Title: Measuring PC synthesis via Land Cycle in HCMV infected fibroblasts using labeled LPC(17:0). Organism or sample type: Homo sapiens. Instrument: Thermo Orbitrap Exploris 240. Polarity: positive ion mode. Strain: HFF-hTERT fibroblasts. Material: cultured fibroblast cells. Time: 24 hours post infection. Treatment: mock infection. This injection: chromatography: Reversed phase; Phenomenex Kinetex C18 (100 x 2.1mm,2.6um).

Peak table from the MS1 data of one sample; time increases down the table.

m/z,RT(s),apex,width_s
652.4113,1311,7.8e4,6
513.3221,1311,5.1e4,6
579.4022,1312,1.7e5,17
415.1517,1312,1.0e5,319
505.1988,1313,8.4e4,19
278.2453,1314,2.2e5,249
607.4334,1314,1.5e5,28
397.1412,1314,1.1e5,154
497.3817,1314,9.7e4,12
696.4375,1314,5.3e4,8
551.3709,1315,9.9e4,18
439.1882,1315,8.1e4,20
580.4056,1315,6.3e4,21
487.1882,1315,5.6e4,21
663.4959,1315,5.3e4,17
288.9219,1315,1.1e5,29
447.9041,1315,6.1e4,13
488.8723,1315,6.0e4,14
631.3927,1315,5.7e4,10
540.8895,1315,5.0e4,13
787.8406,1315,5.0e4,10
420.8850,1316,7.4e4,14
624.8474,1316,5.2e4,13
430.9138,1317,3.3e5,13
702.8633,1317,1.9e5,11
634.8761,1317,1.6e5,9
838.8374,1317,1.1e5,10
692.8346,1317,8.9e4,11
760.8218,1317,7.2e4,10
425.1362,1317,5.6e4,18
906.8249,1317,5.6e4,8
556.8599,1317,5.1e4,12
675.4187,1317,4.6e4,7
498.9013,1318,2.2e5,12
566.8887,1318,2.1e5,11
379.1307,1318,1.8e5,20
770.8506,1318,1.3e5,9
362.9263,1318,1.0e5,13
608.8769,1318,6.2e4,12
719.8534,1318,4.6e4,8
